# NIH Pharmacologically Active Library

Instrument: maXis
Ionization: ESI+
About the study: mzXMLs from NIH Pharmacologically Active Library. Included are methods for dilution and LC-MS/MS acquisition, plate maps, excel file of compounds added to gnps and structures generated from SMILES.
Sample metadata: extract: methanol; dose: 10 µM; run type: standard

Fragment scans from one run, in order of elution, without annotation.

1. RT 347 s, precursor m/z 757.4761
# Product m/z|INTENSITY (%)
199.097|8
230.193|8
284.156|8
362.136|9
367.160|11
370.999|8
373.303|10
407.179|10
419.231|9
429.935|10
435.865|9
508.293|8
515.114|9
523.273|8
543.901|9
544.965|7
572.846|8
635.966|9
640.562|11
739.305|16
755.641|8
757.468|100

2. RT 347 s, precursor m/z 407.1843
# Product m/z|INTENSITY (%)
133.075|43
140.979|48
144.042|42
147.041|40
179.100|45
179.961|51
183.074|60
186.921|43
218.061|42
218.914|43
263.060|41
276.886|39
278.182|43
295.185|40
302.129|43
302.978|41
326.170|49
335.164|40
365.199|56
367.149|40
393.204|40
407.178|100

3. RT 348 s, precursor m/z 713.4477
# Product m/z|INTENSITY (%)
215.068|10
235.185|10
244.129|12
273.133|9
273.156|9
284.871|9
287.157|11
315.147|9
327.206|11
331.222|11
407.188|11
408.204|9
432.105|9
451.460|11
453.984|9
463.231|9
482.977|9
486.149|9
501.046|9
595.723|11
606.620|10
713.446|100

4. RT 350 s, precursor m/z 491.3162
# Product m/z|INTENSITY (%)
144.908|18
167.137|21
174.822|26
199.036|24
206.996|20
215.132|17
230.985|21
257.151|100
258.151|33
263.012|25
275.167|18
275.926|17
341.858|21
365.157|29
379.237|24
387.225|24
401.150|18
407.169|22
429.927|17
433.136|18
441.794|17
447.161|21

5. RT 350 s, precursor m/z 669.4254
# Product m/z|INTENSITY (%)
74.074|8
132.942|8
155.071|10
215.091|8
221.087|9
233.089|9
238.966|8
242.918|8
273.163|8
291.161|8
295.973|8
301.798|8
303.127|8
361.156|8
380.257|10
435.035|8
437.180|8
460.137|9
469.065|9
580.226|11
625.186|11
669.418|100

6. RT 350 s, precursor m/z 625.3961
# Product m/z|INTENSITY (%)
97.095|6
118.093|11
127.073|8
155.068|10
170.021|6
172.069|6
183.126|6
199.093|7
210.943|7
215.091|7
239.089|6
259.120|9
266.071|8
271.157|6
287.133|7
306.132|9
359.211|7
396.214|7
495.666|9
556.718|6
622.343|6
625.392|100

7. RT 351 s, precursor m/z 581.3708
# Product m/z|INTENSITY (%)
147.082|6
174.167|6
214.114|7
227.124|8
230.109|6
243.114|13
250.158|6
257.087|7
260.944|7
272.144|6
280.924|7
292.000|8
307.156|8
317.033|8
331.023|8
332.157|7
346.903|6
367.904|7
375.186|8
376.212|7
572.666|7
581.363|100

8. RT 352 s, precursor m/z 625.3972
# Product m/z|INTENSITY (%)
108.907|27
201.941|18
213.937|20
229.138|17
253.183|28
261.082|21
287.002|17
287.143|20
295.137|21
303.141|16
358.147|18
405.161|16
411.286|20
427.471|21
451.540|18
553.313|19
555.052|17
563.175|23
567.315|17
611.669|17
622.418|34
625.390|100

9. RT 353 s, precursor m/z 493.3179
# Product m/z|INTENSITY (%)
57.008|9
68.013|10
79.986|8
111.038|9
121.105|11
155.067|14
155.096|11
171.060|9
209.005|9
243.100|8
306.024|11
307.142|9
404.140|8
409.085|12
419.166|8
421.219|9
426.734|9
442.983|9
449.829|9
485.438|8
487.704|8
493.311|100

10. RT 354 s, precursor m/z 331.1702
# Product m/z|INTENSITY (%)
91.056|20
99.116|20
118.134|24
121.070|20
121.099|41
128.017|20
149.094|30
150.097|21
160.186|25
162.908|24
164.962|25
170.039|24
172.108|20
195.124|20
201.113|21
219.040|100
237.056|20
240.266|31
242.078|23
243.076|35
329.175|21
331.175|23

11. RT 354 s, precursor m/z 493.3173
# Product m/z|INTENSITY (%)
90.976|15
97.105|20
127.040|19
139.998|19
152.961|14
261.117|14
262.909|14
274.127|15
288.109|16
289.032|18
298.883|20
337.416|14
364.659|18
376.764|15
381.209|24
383.158|15
390.061|20
404.353|20
405.144|15
426.381|16
429.193|15
493.312|100

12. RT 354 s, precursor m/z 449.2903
# Product m/z|INTENSITY (%)
61.987|72
101.992|100
109.063|92
140.071|81
155.056|66
171.060|78
187.098|75
220.933|58
247.869|75
254.992|58
259.903|75
263.089|73
269.001|75
285.201|72
336.028|72
351.121|70
376.803|61
391.226|67
411.121|67
417.168|75
423.132|61
447.306|80

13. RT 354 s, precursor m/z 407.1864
# Product m/z|INTENSITY (%)
105.068|26
133.064|47
173.097|15
191.146|18
240.986|14
249.133|19
262.741|18
266.188|22
269.726|14
284.136|32
292.204|20
293.151|37
293.894|25
312.689|20
313.203|16
324.999|13
328.150|19
366.749|13
369.158|22
370.927|10
403.797|11
405.261|100

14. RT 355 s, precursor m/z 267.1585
# Product m/z|INTENSITY (%)
95.857|40
98.983|100
115.054|18
131.082|10
149.133|40
159.064|60
170.000|28
170.096|52
171.112|39
183.096|28
193.091|60
196.098|33
223.125|40
240.078|37
254.871|51
265.163|40

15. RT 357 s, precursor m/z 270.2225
# Product m/z|INTENSITY (%)
79.970|67
91.052|77
112.917|51
116.874|50
139.111|70
142.066|66
148.061|61
156.083|100
171.104|57
173.115|63
175.958|76
184.103|77
185.119|49
187.107|61
198.130|73
199.131|74
205.045|47
219.938|66
221.860|54
225.136|47
227.133|46
227.157|83

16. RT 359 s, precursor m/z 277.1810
# Product m/z|INTENSITY (%)
59.945|25
117.072|28
120.082|26
129.071|29
130.074|27
131.089|62
137.055|46
147.067|27
151.121|28
157.103|28
159.076|26
159.117|25
161.095|27
179.105|90
183.123|26
184.911|25
189.127|26
221.113|33
235.168|100
237.182|26
246.127|26
249.231|30

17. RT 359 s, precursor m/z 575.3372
# Product m/z|INTENSITY (%)
119.845|24
128.915|17
128.954|20
149.025|27
182.047|18
190.135|22
201.128|24
219.197|18
277.181|25
279.056|26
295.076|22
299.162|100
300.110|23
300.166|31
301.167|47
315.169|23
333.141|17
357.214|24
371.178|33
452.391|18
496.211|18
506.806|20

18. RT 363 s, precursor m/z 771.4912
# Product m/z|INTENSITY (%)
107.964|20
119.134|26
183.091|18
187.041|19
196.140|27
210.990|18
238.951|19
362.345|18
373.135|18
380.091|24
405.303|21
450.823|21
478.906|24
479.755|24
526.183|22
599.519|21
603.785|23
621.808|23
714.411|21
741.631|21
767.485|18
771.482|100

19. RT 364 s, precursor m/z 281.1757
# Product m/z|INTENSITY (%)
122.023|32
122.948|4
123.120|37
140.032|41
149.027|35
152.035|33
157.100|21
168.025|100
168.062|38
169.036|33
172.041|49
184.121|32
191.800|15
222.030|45
223.140|32
224.125|42
265.160|35

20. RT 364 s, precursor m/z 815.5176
# Product m/z|INTENSITY (%)
157.087|76
178.108|100
218.079|71
291.235|82
341.177|67
343.224|62
368.202|89
379.927|67
393.295|78
409.971|73
419.231|64
424.977|80
428.888|89
429.230|93
441.242|75
632.253|95
674.359|67
674.871|73
724.981|64
730.430|73
735.582|62
811.185|75

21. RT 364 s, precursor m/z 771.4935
# Product m/z|INTENSITY (%)
139.076|7
157.120|7
199.095|6
265.156|6
275.180|6
291.212|6
292.242|7
315.172|7
335.798|6
394.314|7
433.231|6
456.136|6
486.676|6
527.841|6
543.020|6
579.076|6
579.804|7
587.603|7
685.330|6
687.374|6
739.663|7
771.483|100

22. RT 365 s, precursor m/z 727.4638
# Product m/z|INTENSITY (%)
119.081|10
143.817|8
170.961|9
214.114|8
227.118|8
303.148|10
317.175|9
335.124|8
357.135|12
359.218|13
362.852|9
390.281|10
414.260|9
418.775|10
419.182|9
495.050|9
584.765|9
624.107|9
641.365|11
657.105|10
686.482|12
727.458|100

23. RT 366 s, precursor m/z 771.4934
# Product m/z|INTENSITY (%)
156.074|5
216.099|6
303.141|5
331.186|5
347.975|5
403.257|6
436.218|5
446.849|6
463.215|6
497.777|6
627.417|5
636.021|5
642.145|5
662.780|6
669.622|5
680.321|7
685.374|5
688.443|6
707.335|6
765.543|6
769.320|5
771.483|100

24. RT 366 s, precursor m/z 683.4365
# Product m/z|INTENSITY (%)
150.097|9
156.069|9
171.063|9
199.100|8
215.082|7
217.122|8
230.106|10
243.135|10
246.103|8
258.138|9
271.149|9
272.167|8
317.891|8
334.865|9
339.059|8
344.911|9
401.161|8
405.165|8
540.425|10
597.338|18
680.460|8
683.434|100

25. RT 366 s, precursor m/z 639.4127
# Product m/z|INTENSITY (%)
154.968|20
155.067|20
171.076|18
182.816|18
192.953|25
199.094|18
204.999|22
243.889|19
292.813|18
296.315|21
304.146|19
314.811|19
361.191|19
365.136|18
365.180|19
371.187|19
494.222|23
535.053|18
553.306|18
618.861|19
636.388|24
639.411|100

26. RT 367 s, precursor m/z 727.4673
# Product m/z|INTENSITY (%)
129.993|3
141.052|3
155.067|4
199.095|3
199.983|4
215.084|4
217.101|3
261.044|4
261.101|3
303.030|3
303.845|3
314.988|4
315.070|3
359.205|4
361.243|3
375.209|6
397.118|3
437.471|3
479.258|3
641.346|10
686.425|3
727.460|100

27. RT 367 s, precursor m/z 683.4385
# Product m/z|INTENSITY (%)
204.985|3
241.134|4
271.068|3
271.137|3
286.008|4
287.125|4
303.134|4
322.965|4
332.172|3
347.168|3
404.249|3
405.160|7
435.218|7
473.346|4
474.963|4
496.867|4
526.502|3
597.319|14
598.326|5
651.419|4
681.475|4
683.434|100

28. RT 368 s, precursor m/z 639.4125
# Product m/z|INTENSITY (%)
155.068|7
158.962|7
171.058|12
199.093|8
215.081|8
217.101|9
243.125|7
271.172|9
287.145|12
301.065|9
301.136|15
303.162|8
353.900|7
361.186|23
362.179|10
362.214|8
391.189|9
392.203|11
487.234|9
553.292|15
554.316|14
639.406|100

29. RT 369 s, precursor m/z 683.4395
# Product m/z|INTENSITY (%)
137.095|3
155.049|3
171.079|3
199.096|6
199.840|4
215.094|3
218.070|6
245.113|4
247.211|3
255.097|3
316.169|3
330.216|3
331.170|4
347.163|3
353.986|3
406.180|5
445.836|3
551.333|4
597.310|5
598.319|6
641.959|3
683.434|100

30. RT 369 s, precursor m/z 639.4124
# Product m/z|INTENSITY (%)
141.055|3
153.055|3
155.064|4
156.071|3
171.060|4
179.809|3
184.108|3
186.079|3
199.096|6
271.146|5
287.144|7
288.143|3
303.143|3
365.211|3
375.188|3
383.221|3
391.176|5
481.526|3
513.273|3
553.305|6
554.301|3
639.407|100
